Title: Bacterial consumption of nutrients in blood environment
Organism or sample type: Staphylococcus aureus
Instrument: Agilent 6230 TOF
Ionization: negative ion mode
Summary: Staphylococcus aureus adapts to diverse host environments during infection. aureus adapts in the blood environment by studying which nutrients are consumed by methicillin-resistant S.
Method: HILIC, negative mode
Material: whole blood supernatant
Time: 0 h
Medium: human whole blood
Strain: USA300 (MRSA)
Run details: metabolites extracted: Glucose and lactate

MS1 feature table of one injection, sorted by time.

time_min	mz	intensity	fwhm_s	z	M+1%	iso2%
2.00	159.020	1.5e4	5	-	-	-
2.00	807.438	1.4e4	7	-	-	-
2.00	381.111	1.2e4	6	-	-	-
2.00	490.205	1.2e4	5	-	-	-
2.00	488.151	1.2e4	15	-	-	-
2.00	295.128	1.1e4	5	-	-	-
2.00	486.115	1.1e4	9	-	-	-
2.00	254.041	1.1e4	6	-	-	-
2.00	1011.650	1.0e4	9	-	-	-
2.01	475.228	4.1e4	5	-	-	-
2.01	771.500	2.8e4	13	1	54	-
2.01	501.148	2.6e4	7	-	-	-
2.01	461.210	2.6e4	7	-	-	-
2.01	391.136	2.4e4	6	-	-	-
2.01	785.515	2.1e4	24	1	57	-
2.01	254.978	2.1e4	37	-	-	-
2.01	221.951	1.8e4	4	-	-	-
2.01	821.447	1.5e4	6	-	-	-
2.01	496.299	1.5e4	4	-	-	-
2.01	352.889	1.4e4	7	-	-	-
2.01	212.957	1.4e4	6	-	-	-
2.01	259.047	1.3e4	8	-	-	-
2.01	107.993	1.3e4	5	-	-	-
2.01	140.988	1.3e4	5	-	-	-
2.01	105.018	1.3e4	7	-	-	-
2.01	192.950	9.9e3	5	-	-	-
2.01	984.995	9.8e3	7	-	-	-
2.03	112.936	4.0e4	36	-	-	-
2.03	828.404	2.8e4	23	1	50	-
2.03	842.420	2.5e4	23	1	58	-
2.03	721.380	1.9e4	8	-	-	-
2.03	145.009	1.5e4	5	-	-	-
2.03	171.059	1.4e4	42	-	-	-
2.03	814.388	1.4e4	21	-	-	-
2.03	635.288	1.3e4	7	-	-	-
2.03	752.386	1.3e4	20	-	-	-
2.03	629.273	1.3e4	21	-	-	-
2.03	130.953	1.2e4	6	-	-	-
2.03	722.371	9.9e3	6	-	-	-
2.05	171.006	3.4e4	12	-	-	-
2.05	173.008	2.9e4	36	-	-	-
2.05	707.365	2.3e4	9	-	-	-
2.05	234.031	2.1e4	26	-	-	-
2.05	685.262	2.1e4	6	-	-	-
2.05	219.040	1.9e4	14	-	-	-
2.05	899.442	1.7e4	20	-	-	-
2.05	615.227	1.6e4	11	-	-	-
2.05	711.106	1.6e4	5	-	-	-
2.05	509.224	1.4e4	12	-	-	-
2.05	913.457	1.3e4	18	-	-	-
2.05	579.259	1.2e4	13	-	-	-
2.05	708.360	1.1e4	4	-	-	-
2.06	695.364	3.6e4	24	1	49	-
2.06	697.344	3.3e4	23	1	52	-
2.06	587.264	3.2e4	11	1	53	-
2.06	727.355	2.8e4	23	-	-	-
2.06	680.316	1.8e4	10	-	-	-
2.06	713.332	1.8e4	21	1	51	-
2.06	298.075	1.4e4	8	-	-	-
2.06	738.375	1.3e4	20	-	-	-
2.06	768.378	9.9e3	18	-	-	-
2.06	590.230	9.7e3	14	-	-	-
2.06	352.082	9.6e3	15	-	-	-
2.08	550.085	2.7e4	6	-	-	-
2.08	566.227	2.3e4	10	-	-	-
2.08	666.303	2.1e4	7	-	-	-
2.08	154.926	1.7e4	28	-	-	-
2.08	466.125	1.6e4	7	-	-	-
2.08	709.370	1.3e4	13	-	-	-
2.08	210.030	1.3e4	7	-	-	-
2.08	728.349	1.2e4	12	-	-	-
2.08	574.252	1.2e4	10	-	-	-
2.08	623.257	1.1e4	12	-	-	-
2.08	699.323	1.1e4	14	-	-	-
2.10	820.439	3.9e4	22	1	39	-
2.10	400.078	3.5e4	11	-	-	-
2.10	917.400	3.3e4	11	1	51	-
2.10	352.963	3.1e4	7	-	-	-
2.10	510.858	2.8e4	17	-	-	-
2.10	434.862	2.7e4	16	-	-	-
2.10	683.329	2.3e4	22	1	49	-
2.10	234.026	2.2e4	9	-	-	-
2.10	289.002	1.4e4	6	-	-	-
2.10	612.170	1.4e4	15	-	-	-
2.10	394.102	1.1e4	18	-	-	-
2.11	649.259	4.0e4	11	1	36	-
2.11	638.214	2.7e4	10	-	-	-
2.11	428.106	2.6e4	8	-	-	-
2.11	484.130	2.4e4	5	-	-	-
2.11	538.197	1.4e4	5	-	-	-
2.11	548.814	1.4e4	13	-	-	-
2.11	747.240	1.2e4	6	-	-	-
2.11	295.048	1.1e4	8	-	-	-
2.11	657.304	1.0e4	10	-	-	-
2.11	728.792	1.0e4	10	-	-	-
2.11	578.203	1.0e4	9	-	-	-
2.11	463.030	9.9e3	5	-	-	-
2.13	596.294	4.2e4	21	1	43	-
2.13	546.270	3.7e4	15	1	44	-
2.13	216.927	3.2e4	15	-	-	-
2.13	337.055	3.0e4	24	-	-	-
2.13	584.260	2.9e4	15	-	-	-
2.13	336.886	2.5e4	18	-	-	-
2.13	624.203	2.5e4	20	-	-	-
2.13	385.128	2.5e4	5	-	-	-
2.13	485.109	2.3e4	6	-	-	-
2.13	360.082	2.0e4	6	-	-	-
2.13	356.075	2.0e4	11	-	-	-
2.13	656.284	1.9e4	11	-	-	-
2.13	257.092	1.9e4	5	-	-	-
2.13	570.256	1.8e4	18	-	-	-
2.13	560.279	1.8e4	11	-	-	-
2.13	436.156	1.7e4	7	-	-	-
2.13	499.129	1.6e4	6	-	-	-
2.13	646.791	1.4e4	11	-	-	-
2.13	450.837	1.3e4	11	-	-	-
2.13	197.892	1.2e4	13	-	-	-
2.13	797.443	1.0e4	10	-	-	-
2.13	766.750	8.7e3	6	-	-	-
2.13	586.242	8.5e3	7	-	-	-
2.13	502.166	8.0e3	11	-	-	-
2.13	362.032	7.5e3	8	-	-	-
2.15	292.064	4.1e4	21	-	-	-
2.15	532.841	3.6e4	16	-	-	-
2.15	318.058	3.6e4	9	-	-	-
2.15	323.031	3.1e4	9	-	-	-
2.15	630.816	2.9e4	17	-	-	-
2.15	518.238	2.1e4	14	-	-	-
2.15	294.057	1.9e4	10	-	-	-
2.15	380.085	1.8e4	9	-	-	-
2.15	510.168	1.8e4	17	-	-	-
2.15	428.856	1.7e4	18	-	-	-
2.15	554.821	1.4e4	12	-	-	-
2.15	330.882	1.3e4	11	-	-	-
2.15	1017.975	1.2e4	13	-	-	-
2.15	750.775	1.2e4	11	-	-	-
2.15	456.844	9.8e3	8	-	-	-
2.15	376.061	9.5e3	7	-	-	-
2.15	784.331	9.4e3	6	-	-	-
2.16	508.249	3.5e4	10	-	-	-
2.16	278.980	3.1e4	12	-	-	-
2.16	469.115	2.8e4	16	-	-	-
2.16	572.008	2.3e4	7	-	-	-
2.16	334.991	2.1e4	8	-	-	-
2.16	608.208	2.0e4	5	-	-	-
2.16	669.988	1.8e4	7	-	-	-
2.16	495.247	1.7e4	6	-	-	-
2.16	652.798	1.5e4	14	-	-	-
2.16	685.265	1.4e4	5	-	-	-
2.16	416.047	1.4e4	5	-	-	-
2.16	474.029	1.4e4	8	-	-	-
2.16	873.194	1.4e4	21	-	-	-
2.16	686.318	1.3e4	8	-	-	-
2.16	526.832	1.2e4	12	-	-	-
2.16	232.928	1.2e4	5	-	-	-
2.16	525.169	1.2e4	8	-	-	-
2.16	668.777	1.0e4	8	-	-	-
2.16	511.151	9.2e3	13	-	-	-
2.18	442.019	3.4e4	11	-	-	-
2.18	439.123	3.3e4	7	-	-	-
2.18	294.926	3.0e4	18	-	-	-
2.18	621.160	2.5e4	9	-	-	-
2.18	402.999	2.5e4	9	-	-	-
2.18	602.212	2.3e4	12	-	-	-
2.18	475.194	1.4e4	9	-	-	-
2.18	571.250	8.9e3	7	-	-	-
2.18	371.101	8.5e3	6	-	-	-
2.18	561.273	8.0e3	9	-	-	-
2.18	468.046	7.8e3	4	-	-	-
2.20	196.943	3.6e4	6	-	-	-
2.20	690.216	3.6e4	9	1	27	-
2.20	397.125	2.3e4	6	-	-	-
2.20	504.052	2.3e4	22	-	-	-
2.20	595.272	2.1e4	11	-	-	-
2.20	482.062	1.9e4	18	-	-	-
2.20	344.046	1.8e4	6	-	-	-
2.20	480.219	1.6e4	7	-	-	-
2.20	435.033	1.5e4	18	-	-	-
2.20	463.182	1.5e4	4	-	-	-
2.20	243.052	1.3e4	11	-	-	-
2.20	512.094	1.1e4	4	-	-	-
2.20	321.028	9.6e3	7	-	-	-
2.20	334.881	9.5e3	7	-	-	-
2.20	813.223	8.2e3	5	-	-	-
2.20	490.198	7.9e3	6	-	-	-
2.21	535.235	1.9e4	6	-	-	-
2.21	320.956	1.2e4	6	-	-	-
2.21	360.089	1.2e4	4	-	-	-
2.21	1011.653	1.2e4	10	-	-	-
2.21	810.178	1.0e4	5	-	-	-
2.21	268.977	1.0e4	7	-	-	-
2.21	1025.666	1.0e4	6	-	-	-
2.21	539.994	9.7e3	8	-	-	-
2.21	1037.990	9.4e3	14	-	-	-
2.21	751.384	8.4e3	5	-	-	-
2.23	133.924	2.7e4	9	-	-	-
2.23	806.434	2.6e4	9	1	49	-
2.23	765.211	1.8e4	8	-	-	-
2.23	343.024	1.7e4	11	-	-	-
2.23	288.998	1.6e4	9	-	-	-
2.23	154.965	1.6e4	30	-	-	-
2.23	648.300	1.4e4	24	-	-	-
2.23	260.984	1.3e4	6	-	-	-
2.23	223.036	1.3e4	7	-	-	-
2.23	656.302	1.3e4	7	-	-	-
2.23	579.267	1.1e4	7	-	-	-
2.23	603.226	1.1e4	16	-	-	-
2.23	600.275	1.1e4	8	-	-	-
2.23	786.518	1.1e4	10	-	-	-
2.23	711.104	1.1e4	5	-	-	-
2.23	517.219	1.0e4	6	-	-	-
2.23	834.467	9.9e3	6	-	-	-
2.23	638.292	9.2e3	8	-	-	-
2.23	757.484	9.2e3	10	-	-	-
2.23	178.840	7.3e3	6	-	-	-
2.25	628.287	2.8e4	25	-	-	-
2.25	642.299	2.4e4	24	-	-	-
2.25	551.247	2.2e4	6	-	-	-
2.25	629.281	1.5e4	9	-	-	-
2.25	649.266	1.3e4	8	-	-	-
2.25	792.414	1.1e4	8	-	-	-
2.25	531.226	9.5e3	6	-	-	-
2.25	1022.499	9.2e3	9	-	-	-
2.25	613.141	9.0e3	6	-	-	-
2.25	148.959	8.1e3	31	-	-	-
2.25	248.038	6.5e3	11	-	-	-
2.26	634.288	3.4e4	28	1	44	23
2.26	453.131	2.6e4	6	-	-	-
2.26	537.896	2.3e4	5	-	-	-
2.26	707.364	2.1e4	8	-	-	-
2.26	721.378	1.6e4	8	-	-	-
2.26	697.324	1.5e4	4	1	52	-
2.26	657.855	1.2e4	4	-	-	-
2.26	737.374	1.0e4	17	-	-	-
2.26	722.367	8.7e3	5	-	-	-
2.26	856.431	8.3e3	6	-	-	-
2.26	723.363	8.2e3	6	-	-	-
2.26	725.349	6.5e3	8	-	-	-
2.28	699.188	3.8e4	9	-	-	-
2.28	304.069	3.4e4	9	-	-	-
2.28	319.960	2.4e4	7	-	-	-
2.28	540.232	2.3e4	6	-	-	-
2.28	439.920	2.3e4	6	-	-	-
2.28	662.911	2.0e4	4	-	-	-
2.28	619.270	1.1e4	7	-	-	-
2.28	711.337	1.0e4	6	-	-	-
2.28	212.922	9.3e3	5	-	-	-
2.28	724.356	8.5e3	11	-	-	-
2.28	657.308	8.4e3	6	-	-	-
2.28	188.010	7.1e3	7	-	-	-
2.30	341.942	2.3e4	7	-	-	-
2.30	243.965	2.1e4	8	-	-	-
2.30	564.934	2.0e4	5	-	-	-
2.30	441.102	1.5e4	7	-	-	-
2.30	601.217	1.4e4	18	-	-	-
2.30	181.033	1.2e4	5	-	-	-
2.30	611.266	1.1e4	9	-	-	-
2.30	641.274	1.1e4	9	-	-	-
2.30	391.137	8.7e3	4	-	-	-
2.30	138.886	8.1e3	16	-	-	-
2.31	260.044	2.9e4	7	-	-	-
2.31	367.094	2.6e4	7	-	-	-
2.31	667.969	1.8e4	11	-	-	-
2.31	466.957	1.8e4	15	-	-	-
2.31	689.950	1.3e4	7	-	-	-
2.31	446.973	1.1e4	12	-	-	-
2.31	181.966	1.1e4	12	-	-	-
2.31	380.079	7.8e3	5	-	-	-
2.33	433.114	1.8e4	8	-	-	-
2.33	591.971	1.7e4	12	-	-	-
2.33	569.989	1.6e4	10	-	-	-
2.33	510.148	1.5e4	8	-	-	-
2.33	944.439	9.7e3	8	-	-	-
2.33	676.296	9.6e3	10	-	-	-
2.33	814.967	8.7e3	9	-	-	-
2.33	792.983	7.7e3	10	-	-	-
2.35	271.003	3.3e4	11	-	-	-
2.35	695.003	2.3e4	9	-	-	-
2.35	493.995	1.9e4	11	-	-	-
2.35	510.073	1.5e4	5	-	-	-
2.35	716.985	1.2e4	9	-	-	-
2.35	744.022	1.1e4	7	-	-	-
2.35	464.210	1.1e4	14	-	-	-
2.35	1092.051	8.4e3	45	-	-	-
2.36	126.003	3.7e4	12	-	-	-
2.36	624.065	2.4e4	6	-	-	-
2.36	820.017	2.1e4	9	-	-	-
2.36	847.056	1.9e4	7	-	-	-
2.36	619.008	1.9e4	9	-	-	-
2.36	521.030	1.2e4	8	-	-	-
2.36	945.036	1.1e4	8	-	-	-
2.36	1058.898	1.0e4	90	-	-	-
2.36	842.002	9.3e3	8	-	-	-
2.36	972.077	8.9e3	7	-	-	-
2.36	1045.013	8.7e3	11	-	-	-
2.36	646.042	8.5e3	6	-	-	-
2.36	869.039	7.7e3	6	-	-	-
2.36	822.020	6.9e3	7	-	-	-
2.38	841.166	2.8e4	7	1	31	28
2.38	722.042	2.3e4	7	1	22	34
2.38	749.079	1.5e4	6	-	-	-
2.38	939.143	1.3e4	8	-	-	-
2.38	1064.156	1.3e4	7	-	-	-
2.38	501.049	1.2e4	5	-	-	-
2.38	874.094	1.1e4	6	-	-	-
2.38	836.111	1.1e4	10	-	-	-
2.38	966.164	1.1e4	4	-	-	-
2.38	863.143	8.0e3	7	-	-	-
2.38	849.055	7.4e3	5	-	-	-
2.38	1086.138	6.8e3	6	-	-	-
2.38	738.136	6.7e3	7	-	-	-
2.38	716.156	6.3e3	4	-	-	-
2.38	587.157	6.2e3	5	-	-	-
2.40	814.129	2.4e4	9	1	28	31
2.40	235.994	1.3e4	25	-	-	-
2.40	912.107	1.1e4	10	-	-	-
2.40	271.999	8.5e3	7	-	-	-
2.40	961.116	7.2e3	6	-	-	-
2.40	1059.098	6.8e3	7	-	-	-
2.40	1066.147	6.6e3	4	-	-	-
2.41	613.122	2.5e4	10	1	25	-
2.41	689.118	7.7e3	8	-	-	-
2.41	719.202	7.1e3	8	-	-	-
2.43	385.134	1.0e4	10	-	-	-
2.43	711.096	1.0e4	9	-	-	-
2.43	934.088	9.9e3	10	-	-	-
2.43	476.112	8.2e3	10	-	-	-
2.43	204.980	6.6e3	9	-	-	-
2.45	598.216	2.7e4	6	-	-	-
2.45	453.104	2.1e4	13	-	-	-
2.45	306.084	1.8e4	10	-	-	-
2.45	425.130	1.8e4	6	-	-	-
2.45	570.265	1.4e4	14	-	-	-
2.45	584.284	1.3e4	9	-	-	-
2.45	809.072	1.1e4	8	-	-	-
2.45	662.076	1.1e4	11	-	-	-
2.45	720.289	1.1e4	22	-	-	-
2.45	599.230	7.8e3	7	-	-	-
2.45	513.179	7.1e3	4	-	-	-
2.45	621.267	6.4e3	9	-	-	-
2.46	294.066	2.1e4	12	-	-	-
2.46	684.058	1.6e4	8	-	-	-
2.46	293.063	1.6e4	4	-	-	-
2.46	538.068	1.5e4	19	-	-	-
2.46	907.052	1.0e4	15	-	-	-
2.46	686.159	9.7e3	10	-	-	-
2.46	291.056	8.6e3	22	-	-	-
2.48	219.045	2.7e4	8	-	-	-
2.48	452.047	2.4e4	9	-	-	-
2.48	146.922	2.2e4	122	-	-	-
2.48	521.259	2.2e4	6	-	-	-
2.48	133.921	2.2e4	16	-	-	-
2.48	640.286	1.8e4	23	-	-	-
2.48	782.035	1.2e4	9	-	-	-
2.48	662.913	1.1e4	11	-	-	-
2.48	244.065	1.1e4	8	-	-	-
2.48	258.056	1.0e4	13	-	-	-
2.48	584.164	7.6e3	5	-	-	-
2.48	295.065	7.3e3	13	-	-	-
2.48	365.104	7.1e3	8	-	-	-
2.48	635.055	6.9e3	9	-	-	-
2.50	479.227	2.6e4	9	1	38	-
2.50	173.982	2.2e4	17	-	-	-
2.50	497.046	1.1e4	11	-	-	-
2.50	319.084	8.3e3	13	-	-	-
2.50	571.265	7.7e3	8	-	-	-
2.50	427.098	7.4e3	6	-	-	-
2.50	187.941	6.8e3	22	-	-	-
2.50	504.160	6.7e3	11	-	-	-
2.51	237.985	2.6e4	6	-	-	-
2.51	625.287	1.9e4	30	1	43	32
2.51	176.943	1.5e4	6	-	-	-
2.51	657.019	1.5e4	8	-	-	-
2.51	559.046	1.3e4	10	-	-	-
2.51	537.897	1.2e4	8	-	-	-
2.51	314.904	1.2e4	7	-	-	-
2.51	254.914	8.0e3	10	-	-	-
2.51	492.223	7.3e3	15	-	-	-
2.51	524.281	7.2e3	8	-	-	-
2.51	180.031	6.6e3	14	-	-	-
2.51	265.036	6.5e3	7	-	-	-
2.51	295.129	6.5e3	10	-	-	-
2.51	283.130	6.5e3	12	-	-	-
2.53	142.927	2.9e4	121	-	-	-
2.53	487.130	2.6e4	12	1	34	-
2.53	693.250	2.5e4	8	-	-	-
2.53	595.271	2.3e4	10	-	-	-
2.53	505.243	1.9e4	8	-	-	-
2.53	344.046	1.9e4	10	-	-	-
2.53	412.881	1.6e4	6	-	-	-
2.53	250.056	1.5e4	4	-	-	-
2.53	439.918	1.5e4	10	-	-	-
2.53	232.932	1.4e4	34	-	-	-
2.53	473.116	1.2e4	12	-	-	-
2.53	535.226	1.1e4	12	-	-	-
2.53	502.156	9.4e3	14	-	-	-
2.53	534.255	8.8e3	16	-	-	-
2.53	485.138	8.7e3	15	-	-	-
2.53	216.927	8.2e3	8	-	-	-
2.53	397.123	8.1e3	9	-	-	-
